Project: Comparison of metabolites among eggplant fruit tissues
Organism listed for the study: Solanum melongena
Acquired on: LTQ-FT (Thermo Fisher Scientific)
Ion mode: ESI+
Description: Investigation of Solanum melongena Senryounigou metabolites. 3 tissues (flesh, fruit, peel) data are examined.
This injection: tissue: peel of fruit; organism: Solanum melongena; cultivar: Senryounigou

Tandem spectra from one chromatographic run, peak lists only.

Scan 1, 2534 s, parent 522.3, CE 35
504.5 44
503.4 296
502.5 999
184.2 385

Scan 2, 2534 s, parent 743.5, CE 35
725.2 234
693.6 190
655.7 161
630.6 109
629.6 160
607.7 101
603.6 173
602.6 320
601.5 983
599.8 170
571.5 999
405.4 64
373.6 90
335.5 58

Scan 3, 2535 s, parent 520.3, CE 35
503.4 278
502.4 999
184.2 415

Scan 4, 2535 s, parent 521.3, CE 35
504.4 47
503.4 246
502.4 999
184.1 398

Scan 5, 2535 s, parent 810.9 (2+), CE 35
1221.6 99
1166.7 48
1165.6 113
1164.6 208
1065.7 125
793.7 100
788.2 160
737.5 198
736.7 999
723.3 61
722.5 114
680.6 380
679.9 356
666.2 149

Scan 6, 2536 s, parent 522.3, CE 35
504.4 70
503.4 380
502.4 999
184.2 439

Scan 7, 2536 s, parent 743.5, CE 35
725.2 116
693.5 104
667.6 51
655.3 78
630.5 108
629.5 439
602.6 308
601.4 999
599.4 139
572.7 84
571.4 952
375.6 67
373.2 102
311.3 54

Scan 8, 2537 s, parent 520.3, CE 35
503.4 235
502.4 999
184.2 392

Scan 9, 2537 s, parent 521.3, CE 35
504.4 48
503.4 279
502.4 999
184.2 350

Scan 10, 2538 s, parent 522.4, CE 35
504.5 42
503.4 376
502.4 999
184.1 442

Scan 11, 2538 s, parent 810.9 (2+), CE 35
1221.6 141
1165.7 179
1164.7 302
1065.5 174
793.6 134
788.2 281
738.2 100
737.1 740
736.4 970
722.8 290
681.1 229
680.1 999
666.7 142
665.9 127

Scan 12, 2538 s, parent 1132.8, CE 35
1101.5 999

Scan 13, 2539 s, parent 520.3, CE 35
503.5 253
502.4 999
184.1 430

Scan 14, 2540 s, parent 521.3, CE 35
504.5 42
503.4 244
502.4 999
184.1 390

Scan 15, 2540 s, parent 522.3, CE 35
504.5 50
503.4 309
502.4 999
184.1 419

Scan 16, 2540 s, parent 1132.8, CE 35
1101.5 999

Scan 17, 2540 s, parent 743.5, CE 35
725.5 179
695.0 241
693.4 178
656.2 171
639.4 82
630.4 160
629.6 198
603.7 97
602.6 291
601.5 999
599.5 114
598.6 103
571.6 963
335.4 147

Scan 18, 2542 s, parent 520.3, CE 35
503.5 256
502.4 999
184.2 451

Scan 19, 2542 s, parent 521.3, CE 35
504.4 41
503.4 284
502.4 999
184.2 439

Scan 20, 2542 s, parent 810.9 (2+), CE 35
1222.6 55
1221.6 97
1165.5 122
1164.6 193
1065.6 70
788.1 167
737.6 146
736.7 999
727.7 50
722.7 129
681.1 100
680.1 522
667.0 52
666.2 156

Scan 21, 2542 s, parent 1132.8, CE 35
1102.5 40
1101.5 999

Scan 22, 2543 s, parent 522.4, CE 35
504.4 71
503.4 339
502.5 999
184.2 422

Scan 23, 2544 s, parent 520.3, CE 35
503.5 215
502.4 999
184.1 443

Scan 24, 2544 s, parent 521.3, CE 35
504.4 43
503.4 272
502.4 999
184.2 372

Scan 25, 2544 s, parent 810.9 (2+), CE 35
1222.7 72
1221.7 79
1165.6 108
1164.6 170
1065.6 94
994.6 49
793.7 86
788.2 202
737.5 203
736.7 999
722.6 149
680.6 338
679.8 352
666.2 177

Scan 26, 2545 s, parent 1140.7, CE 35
1123.8 85
1122.8 209
1121.7 334
1084.8 60
1083.7 242
1082.7 498
1081.7 999
1010.6 60

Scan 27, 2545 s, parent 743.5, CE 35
725.6 191
724.2 129
693.4 66
646.5 65
630.6 103
629.7 145
608.4 67
607.4 68
602.6 279
601.5 681
600.0 119
599.0 94
571.5 999
465.4 57

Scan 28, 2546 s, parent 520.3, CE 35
503.4 250
502.4 999
184.1 427

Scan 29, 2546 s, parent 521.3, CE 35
503.4 322
502.4 999
184.1 455

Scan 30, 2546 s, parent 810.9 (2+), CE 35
1221.7 71
1165.7 116
1164.6 172
1065.6 100
793.4 82
788.1 151
737.6 184
736.7 999
727.7 62
722.7 167
681.4 53
680.6 283
679.9 310
666.2 178

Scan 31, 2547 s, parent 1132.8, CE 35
1101.5 999
1043.5 42

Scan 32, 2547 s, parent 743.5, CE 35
725.3 155
693.4 242
629.5 260
608.9 56
604.0 69
602.6 319
601.5 880
600.5 92
599.4 84
571.5 999
415.2 62
373.3 56
335.5 87
311.2 91

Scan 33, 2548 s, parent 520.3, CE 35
503.5 244
502.4 999
184.2 440

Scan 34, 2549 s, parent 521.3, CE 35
504.5 60
503.4 249
502.4 999
184.1 387

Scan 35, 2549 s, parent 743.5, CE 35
725.1 257
724.3 90
693.1 135
655.5 98
630.4 132
629.3 221
607.5 125
602.6 468
601.5 999
600.2 211
598.8 94
571.4 999
373.3 170
335.4 90

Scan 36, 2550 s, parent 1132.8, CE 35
1101.5 999
1043.5 52

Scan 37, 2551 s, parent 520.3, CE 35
503.5 230
502.4 999
184.1 360

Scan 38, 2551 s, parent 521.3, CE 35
503.4 274
502.4 999
184.1 375

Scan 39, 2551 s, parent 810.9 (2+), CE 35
1222.7 59
1221.6 91
1165.7 76
1164.6 175
1065.5 79
793.3 50
788.1 105
737.6 118
736.7 999
723.1 96
722.4 92
681.0 117
680.1 467
666.2 146

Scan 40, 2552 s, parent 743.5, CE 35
725.4 128
693.4 210
656.0 130
646.7 69
629.5 137
603.7 65
602.7 336
601.6 542
600.9 140
599.6 145
571.5 999
373.3 79
335.3 81
317.5 75

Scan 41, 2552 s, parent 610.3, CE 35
578.4 66
577.3 273
449.2 202
448.3 905
437.3 41
436.2 139
398.3 280
397.3 999
396.4 62
368.4 85
366.3 45
365.3 125
236.2 85
195.2 139

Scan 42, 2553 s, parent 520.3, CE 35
503.5 284
502.5 999
184.1 453

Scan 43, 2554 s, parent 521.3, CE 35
503.4 234
502.5 999
184.1 387

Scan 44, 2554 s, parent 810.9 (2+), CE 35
1221.6 80
1165.6 117
1164.6 178
1065.6 82
793.8 74
793.2 75
788.1 186
737.7 191
736.6 999
727.8 79
723.0 97
680.5 276
679.8 379
666.1 130

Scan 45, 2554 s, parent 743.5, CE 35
725.3 132
723.9 69
693.7 67
655.9 163
630.7 81
629.5 169
603.5 47
602.6 166
601.7 331
601.0 225
599.6 87
571.5 999
451.4 47
373.3 95

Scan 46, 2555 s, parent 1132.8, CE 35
1102.7 60
1101.5 999

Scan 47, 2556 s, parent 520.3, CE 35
503.4 232
502.4 999
184.1 429

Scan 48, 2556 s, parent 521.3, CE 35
503.5 259
502.4 999
184.2 397

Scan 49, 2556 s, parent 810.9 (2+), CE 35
1221.6 94
1165.6 122
1164.6 189
1065.6 98
793.2 61
788.1 149
737.7 210
736.7 999
727.7 59
723.1 120
722.4 134
680.6 372
679.9 355
666.1 207

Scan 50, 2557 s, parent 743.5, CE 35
725.3 142
707.7 52
693.3 92
629.5 155
608.4 76
603.4 82
602.6 61
601.6 531
600.4 71
599.5 88
598.5 87
571.5 999
335.2 83
317.3 78

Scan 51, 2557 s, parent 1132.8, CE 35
1101.5 999
665.5 41

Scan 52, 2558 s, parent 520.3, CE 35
503.5 241
502.4 999
184.1 516

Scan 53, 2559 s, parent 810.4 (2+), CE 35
1221.6 133
1165.6 135
1164.6 217
1065.5 112
994.5 60
793.2 57
788.7 135
787.9 116
737.7 242
736.7 999
722.8 201
680.9 117
680.1 641
665.9 185

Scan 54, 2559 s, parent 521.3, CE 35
504.5 49
503.4 235
502.4 999
184.3 413

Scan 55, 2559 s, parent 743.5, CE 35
725.7 69
725.1 164
693.4 105
656.2 73
640.5 104
630.6 102
629.5 276
602.6 339
601.5 500
600.5 102
599.6 80
571.5 999
373.3 70
311.3 129

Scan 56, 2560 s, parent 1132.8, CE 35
1101.7 999
1101.0 149
1043.4 65

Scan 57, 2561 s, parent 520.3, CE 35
503.5 208
502.4 999
184.1 451

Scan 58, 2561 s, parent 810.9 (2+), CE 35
1221.6 137
1165.6 217
1164.6 336
1066.6 123
1065.5 123
793.8 154
788.2 284
738.1 127
737.1 985
736.5 999
722.4 133
680.6 697
679.8 612
666.0 175

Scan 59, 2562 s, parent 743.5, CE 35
725.2 106
695.0 60
693.5 134
630.7 85
629.5 210
602.6 130
601.5 616
600.4 76
599.4 117
598.4 67
571.6 999
373.5 54
335.3 71
311.3 64

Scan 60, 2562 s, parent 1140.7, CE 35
1123.7 59
1122.8 252
1121.7 396
1084.8 53
1083.7 216
1082.7 555
1081.7 999
1010.5 59

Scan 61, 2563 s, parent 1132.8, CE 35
1102.4 42
1101.5 999
1043.4 49

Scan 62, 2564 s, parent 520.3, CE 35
503.5 230
502.4 999
184.1 494

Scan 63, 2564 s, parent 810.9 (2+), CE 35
1221.6 88
1166.7 53
1165.7 120
1164.7 168
1065.5 65
793.2 71
788.6 62
787.9 122
737.6 190
736.6 999
722.6 135
680.6 309
679.8 398
666.1 216

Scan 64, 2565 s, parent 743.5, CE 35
725.3 137
693.8 70
630.6 105
629.5 289
607.4 55
603.5 50
602.7 211
601.5 704
600.6 153
599.4 95
571.4 999
373.3 60
319.1 50
311.2 52

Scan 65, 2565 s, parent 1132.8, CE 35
1101.5 999
1043.4 62
665.3 50

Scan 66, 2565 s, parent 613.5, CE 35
596.5 384
595.5 999
539.6 233
529.6 142
522.5 119
521.5 282
503.4 245
489.4 138
450.4 179
400.3 101
399.3 120
398.3 125
397.3 178
335.4 121

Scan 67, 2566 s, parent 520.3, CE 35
503.5 255
502.4 999
184.1 485

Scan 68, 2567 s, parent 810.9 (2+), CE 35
1222.7 62
1221.6 91
1165.6 90
1164.7 155
1065.6 80
793.7 78
788.2 212
737.7 229
736.6 999
723.1 102
722.4 132
680.6 329
679.9 428
666.1 157

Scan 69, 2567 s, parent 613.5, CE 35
596.5 308
595.5 999
577.5 120
540.6 97
539.6 226
522.6 130
521.4 457
503.5 238
489.3 102
450.3 104
449.2 159
399.4 141
397.5 100
337.4 118

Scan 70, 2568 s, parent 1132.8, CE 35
1102.5 54
1101.5 999
1043.4 50

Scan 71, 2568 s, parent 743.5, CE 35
725.5 179
724.8 92
693.8 468
631.8 96
630.4 83
629.3 235
609.4 84
602.7 227
601.6 643
601.0 198
599.5 82
571.6 999
373.6 133
317.5 122

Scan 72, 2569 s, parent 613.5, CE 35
596.6 438
595.5 999
543.4 112
539.6 243
522.6 144
521.5 482
517.5 94
503.5 292
489.4 125
450.4 105
383.5 97
337.3 123
335.3 92
333.3 97

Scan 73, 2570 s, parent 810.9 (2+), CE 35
1221.7 87
1165.6 107
1164.6 173
1065.6 62
793.6 70
788.6 90
787.8 61
737.6 187
736.6 999
722.7 162
681.1 115
680.1 569
666.7 97
665.9 104

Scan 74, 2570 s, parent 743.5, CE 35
727.8 73
725.2 273
693.7 155
630.6 83
629.5 276
602.5 239
601.6 444
600.7 201
599.6 85
572.6 77
571.6 999
373.1 99
337.5 62
311.4 78

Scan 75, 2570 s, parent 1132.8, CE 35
1101.4 999
1043.6 56

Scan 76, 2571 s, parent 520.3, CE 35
503.5 230
502.4 999
184.2 535

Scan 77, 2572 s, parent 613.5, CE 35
596.7 455
595.6 999
577.7 118
543.4 117
540.5 114
539.5 235
522.6 181
521.5 354
503.5 179
489.5 125
450.5 117
398.4 123
337.4 150
335.4 164

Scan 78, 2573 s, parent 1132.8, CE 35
1101.5 999

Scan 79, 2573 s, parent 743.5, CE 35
725.1 127
684.3 71
655.8 40
630.5 91
629.5 176
607.6 46
602.5 129
601.5 340
600.7 112
599.4 105
598.3 48
571.6 999
487.2 62

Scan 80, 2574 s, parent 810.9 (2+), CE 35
1222.6 65
1221.6 63
1165.6 121
1164.6 190
1065.6 95
793.4 101
788.2 162
737.6 209
736.7 999
722.7 150
680.6 339
679.8 361
666.7 75
665.9 82

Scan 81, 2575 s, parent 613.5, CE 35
596.5 321
595.5 999
557.4 128
539.5 282
529.5 130
522.6 143
521.5 383
504.5 110
503.6 223
450.2 125
399.4 144
398.5 131
337.4 135
335.5 105

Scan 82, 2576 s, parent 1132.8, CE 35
1101.5 999

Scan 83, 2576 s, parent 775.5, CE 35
757.4 346
740.4 135
739.6 879
721.6 119
703.7 191
698.2 185
662.8 162
633.6 169
614.6 411
613.5 999
571.5 130
461.5 183
459.5 160
333.4 143

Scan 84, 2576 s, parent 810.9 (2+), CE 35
1221.7 173
1165.6 143
1164.6 258
1066.5 85
1065.5 131
793.5 88
788.2 247
737.1 822
736.4 999
722.6 257
680.9 209
680.1 909
666.6 144
665.9 212

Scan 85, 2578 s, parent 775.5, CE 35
758.6 217
757.5 999
756.9 416
755.2 156
739.4 941
721.5 575
703.9 202
697.3 175
624.5 198
614.4 251
613.6 850
595.3 157
351.5 174
341.1 151

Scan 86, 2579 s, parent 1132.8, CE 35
1101.5 999
1043.5 68

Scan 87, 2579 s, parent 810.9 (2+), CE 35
1222.6 70
1221.6 67
1165.5 112
1164.6 184
1065.6 107
793.1 82
788.0 128
737.6 193
736.6 999
723.0 81
722.4 109
681.1 94
680.1 598
666.1 152

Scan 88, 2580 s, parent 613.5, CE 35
596.5 301
595.5 999
540.5 115
539.5 311
522.6 171
521.5 389
517.5 113
503.4 214
489.5 92
449.4 89
398.4 90
337.4 140
335.5 146
315.3 97

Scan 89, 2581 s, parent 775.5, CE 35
758.0 380
757.3 989
739.6 611
722.7 139
721.5 415
703.8 388
697.4 147
679.2 190
647.3 125
614.7 97
613.6 999
479.5 149
422.8 118
335.3 86

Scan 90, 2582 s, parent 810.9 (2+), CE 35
1222.8 64
1221.7 92
1165.7 106
1164.7 184
1065.6 112
994.5 60
793.5 63
788.1 156
737.7 132
736.7 999
722.7 143
681.1 112
680.1 534
666.1 124

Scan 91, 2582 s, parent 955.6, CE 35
757.5 51
614.7 266
613.5 999
596.6 49
595.5 205
335.4 82
